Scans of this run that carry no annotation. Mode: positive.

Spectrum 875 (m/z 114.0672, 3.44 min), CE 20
70.0649   75, 114.0668   100

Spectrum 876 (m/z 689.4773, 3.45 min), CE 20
89.0599   100, 101.0592   27, 101.0960   27, 103.0756   58, 133.0871   58,
145.1239   18, 147.1019   44, 177.1120   36, 191.1281   17

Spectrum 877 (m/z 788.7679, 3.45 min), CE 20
87.0808   31, 89.0597   100, 101.0598   21, 101.0973   22, 103.0763   69,
133.0867   76, 147.1017   39, 177.1135   39, 191.1287   34

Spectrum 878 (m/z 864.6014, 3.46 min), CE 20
87.0804   28, 89.0599   100, 103.0759   75, 133.0875   95, 145.1234   36,
147.1028   46, 177.1116   40, 191.1296   35, 603.5392   42

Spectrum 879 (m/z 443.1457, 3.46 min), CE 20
443.1487   100

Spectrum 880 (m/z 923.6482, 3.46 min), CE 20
89.0597   100, 103.0751   58, 133.0876   70

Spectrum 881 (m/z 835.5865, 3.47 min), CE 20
89.0598   100, 101.0963   26, 103.0756   55, 117.0920   38, 133.0869   90,
147.1019   53, 159.1390   28, 177.1131   35, 191.1290   27, 835.5765   25

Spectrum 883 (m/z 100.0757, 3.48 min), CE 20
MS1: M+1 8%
82.0658   6, 100.0760   100

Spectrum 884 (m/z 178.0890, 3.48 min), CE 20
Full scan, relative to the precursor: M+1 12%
100.0756   78, 114.0915   100, 118.0664   17, 146.0617   18

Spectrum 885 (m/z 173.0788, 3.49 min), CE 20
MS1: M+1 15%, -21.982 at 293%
81.0700   100

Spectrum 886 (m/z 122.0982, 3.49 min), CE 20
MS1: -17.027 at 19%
122.0984   100

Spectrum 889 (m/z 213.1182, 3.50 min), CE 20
107.0851   37, 177.0922   100

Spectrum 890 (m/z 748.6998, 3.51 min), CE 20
87.0798   21, 89.0598   100, 101.0593   19, 101.0970   17, 103.0763   45,
133.0868   55, 147.1026   38, 177.1137   21, 191.1290   19, 205.1441   17

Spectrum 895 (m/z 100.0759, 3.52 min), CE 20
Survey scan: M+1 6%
82.0657   6, 100.0762   100

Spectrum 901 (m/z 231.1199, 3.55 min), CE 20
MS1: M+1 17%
93.0696   95, 107.0861   45, 117.0705   38, 135.0811   76, 137.0609   62,
153.0921   36, 163.0766   43, 177.0927   67, 181.0864   60, 199.0961   100

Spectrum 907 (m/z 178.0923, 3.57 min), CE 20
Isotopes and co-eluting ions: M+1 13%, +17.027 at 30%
71.0489   7, 100.0761   45, 108.0488   4, 113.0604   4, 114.0920   100,
115.0953   8, 118.0656   13, 146.0613   7, 159.0821   4

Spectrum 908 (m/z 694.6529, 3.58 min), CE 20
89.0595   100, 101.0596   18, 101.0962   17, 103.0762   62, 117.0911   20,
133.0869   66, 147.1019   35, 177.1131   27, 205.1440   17, 448.3076   18

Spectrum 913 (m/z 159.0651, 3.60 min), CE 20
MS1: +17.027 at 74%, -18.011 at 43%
100.0763   100

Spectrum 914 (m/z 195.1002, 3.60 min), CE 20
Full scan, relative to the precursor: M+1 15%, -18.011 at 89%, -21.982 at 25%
100.0767   100

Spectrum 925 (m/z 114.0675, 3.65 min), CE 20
70.0650   100, 114.0675   73

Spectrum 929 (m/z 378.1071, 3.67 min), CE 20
114.0667   18, 118.0872   9, 138.0933   24, 149.0721   27, 184.0991   18,
195.0224   11, 230.0488   12, 314.1487   16, 378.1122   100

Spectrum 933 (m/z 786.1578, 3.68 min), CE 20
87.0798   18, 89.0602   100, 101.0592   20, 103.0759   59, 117.0911   21,
133.0864   89, 145.1236   20, 147.1031   42, 177.1124   31, 191.1283   31

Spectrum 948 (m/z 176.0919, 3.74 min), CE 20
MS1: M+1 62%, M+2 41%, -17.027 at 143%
67.0535   81, 71.0499   94, 95.0493   65, 100.0756   73, 113.0613   100,
114.0917   98, 118.0660   72, 141.0556   93, 159.0673   79

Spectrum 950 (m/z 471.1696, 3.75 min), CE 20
299.1411   76, 325.1180   97, 371.1560   59, 429.1680   100

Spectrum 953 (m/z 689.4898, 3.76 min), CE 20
89.0596   100, 101.0971   18, 103.0751   58, 133.0865   54, 147.1026   28,
177.1131   20, 191.1280   19

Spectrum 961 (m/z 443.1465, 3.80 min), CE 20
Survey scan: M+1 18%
443.1460   100

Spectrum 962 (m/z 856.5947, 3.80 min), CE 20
87.0808   26, 89.0601   100, 101.0964   27, 103.0758   44, 129.0913   23,
133.0871   86, 147.1022   44, 191.1291   24, 577.5187   75, 578.5329   27

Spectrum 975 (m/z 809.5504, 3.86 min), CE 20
87.0807   24, 89.0597   100, 103.0761   50, 117.0915   18, 133.0867   62,
147.1026   39, 177.1131   18, 184.0756   17, 191.1287   23, 806.5623   18

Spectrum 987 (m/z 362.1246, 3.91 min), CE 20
120.0813   28, 149.0712   100, 150.0919   95, 152.0712   52, 166.0851   18,
168.1036   41, 184.0976   34, 196.0432   21, 214.0537   73

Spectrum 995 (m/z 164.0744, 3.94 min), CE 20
100.0762   100

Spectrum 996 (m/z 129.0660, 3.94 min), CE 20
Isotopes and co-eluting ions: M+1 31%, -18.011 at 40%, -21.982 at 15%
100.0766   100

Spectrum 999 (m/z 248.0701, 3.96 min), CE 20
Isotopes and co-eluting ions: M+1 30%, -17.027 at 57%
95.0495   8, 117.0701   7, 131.0865   9, 134.0612   100, 135.0643   9,
149.0974   12, 159.0809   10, 177.0923   28, 195.1017   18, 213.1133   18

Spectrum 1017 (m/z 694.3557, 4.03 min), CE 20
89.0599   50, 101.0592   13, 103.0758   25, 133.0867   36, 147.1028   28,
177.1153   14, 181.0726   100, 191.1293   20, 416.3163   22, 596.3857   11

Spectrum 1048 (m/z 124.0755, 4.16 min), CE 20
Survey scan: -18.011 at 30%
122.0980   45, 124.0767   100

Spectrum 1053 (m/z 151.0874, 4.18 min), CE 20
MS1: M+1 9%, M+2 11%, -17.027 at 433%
134.0615   100

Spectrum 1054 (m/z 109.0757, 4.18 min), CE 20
109.0760   100

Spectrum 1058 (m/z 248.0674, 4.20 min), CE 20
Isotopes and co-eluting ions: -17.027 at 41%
109.0650   4, 134.0609   100, 135.0647   9, 137.0607   5, 155.0707   3,
177.0923   8, 195.1023   5, 213.1125   5

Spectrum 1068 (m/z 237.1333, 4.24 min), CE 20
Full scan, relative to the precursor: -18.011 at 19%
103.0389   100

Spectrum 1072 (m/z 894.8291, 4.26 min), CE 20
89.0599   100, 101.0601   38, 101.0972   43, 103.0751   99, 133.0865   82,
147.1017   57, 432.3130   53, 450.3233   47

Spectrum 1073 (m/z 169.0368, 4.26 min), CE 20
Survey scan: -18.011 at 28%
65.0056   12, 88.0344   19, 105.0374   100, 106.0396   8

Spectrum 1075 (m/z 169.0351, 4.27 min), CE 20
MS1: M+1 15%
65.0053   10, 73.0105   6, 88.0340   14, 90.0136   7, 105.0374   100,
106.0399   6, 107.0329   6

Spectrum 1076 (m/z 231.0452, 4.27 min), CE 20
93.0697   81, 134.0607   100, 135.0813   67, 137.0615   39, 152.0721   88,
153.0925   36, 163.0770   43, 167.0959   50, 181.0876   35, 199.0966   100

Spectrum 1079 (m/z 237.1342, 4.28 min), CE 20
103.0389   100

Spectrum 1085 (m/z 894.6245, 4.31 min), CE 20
87.0812   46, 89.0596   100, 101.0611   32, 103.0755   65, 133.0875   96,
147.1026   63, 177.1129   36, 191.1281   50, 432.3120   38, 450.3222   62

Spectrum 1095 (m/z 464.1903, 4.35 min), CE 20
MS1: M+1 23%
203.0719   17, 288.1596   100, 289.1624   24, 414.3012   73, 415.3054   10,
432.3130   44, 450.3221   26, 464.1936   68

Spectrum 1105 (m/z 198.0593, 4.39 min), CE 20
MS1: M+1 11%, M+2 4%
180.0473   100

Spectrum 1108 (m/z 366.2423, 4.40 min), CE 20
86.0611   21, 112.0760   21, 178.1240   27, 348.2332   19, 366.2398   100

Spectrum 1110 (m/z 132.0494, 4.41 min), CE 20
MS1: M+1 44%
77.0388   43, 79.0554   47, 86.0973   39, 105.0343   52, 106.0663   100

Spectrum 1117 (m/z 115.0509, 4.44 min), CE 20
70.0659   100

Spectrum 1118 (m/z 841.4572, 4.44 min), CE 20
87.0811   9, 89.0606   26, 103.0754   17, 115.1128   8, 133.0868   18,
147.1029   15, 177.1135   9, 191.1290   7, 496.3413   100, 497.3449   26

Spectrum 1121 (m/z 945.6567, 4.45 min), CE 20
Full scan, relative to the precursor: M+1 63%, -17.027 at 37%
89.0587   5, 496.3411   100, 497.3462   33, 498.3430   5

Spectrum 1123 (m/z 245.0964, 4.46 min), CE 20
134.0612   100, 181.0981   27

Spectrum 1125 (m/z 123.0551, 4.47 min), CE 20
80.0491   85, 123.0565   100

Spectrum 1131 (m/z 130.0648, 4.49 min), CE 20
86.0970   73, 100.0769   36, 130.0668   100

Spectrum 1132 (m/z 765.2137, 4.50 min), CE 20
87.0806   27, 89.0605   100, 101.0974   25, 103.0754   48, 133.0873   77,
145.1234   25, 147.1026   54, 159.1391   20, 177.1129   39, 191.1279   38

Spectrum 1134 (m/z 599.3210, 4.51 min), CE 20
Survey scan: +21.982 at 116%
153.0676   50, 337.2742   55, 339.2894   100, 340.2961   32, 341.3027   86,
464.2846   44, 581.3079   39

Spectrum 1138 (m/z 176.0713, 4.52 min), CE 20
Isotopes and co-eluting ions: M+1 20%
130.0661   100

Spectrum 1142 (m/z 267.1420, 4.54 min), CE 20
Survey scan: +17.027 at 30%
98.9846   100

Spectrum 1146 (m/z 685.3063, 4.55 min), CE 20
89.0596   100, 101.0601   30, 103.0759   62, 133.0865   77, 147.1029   47

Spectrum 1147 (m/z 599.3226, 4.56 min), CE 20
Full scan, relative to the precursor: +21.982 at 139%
153.0661   36, 155.0108   25, 337.2740   55, 339.2904   100, 340.2906   31,
341.3035   76, 464.2852   39, 581.3143   27, 583.3206   28

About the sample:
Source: Homo sapiens
MS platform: Bruker Impact II QqTOF
Method: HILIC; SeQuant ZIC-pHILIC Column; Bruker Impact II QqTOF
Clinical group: compensated NAFLD-related cirrhosis
Material: serum
Sample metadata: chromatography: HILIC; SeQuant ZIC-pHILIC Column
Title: Cirrhosis-related metabolomics study
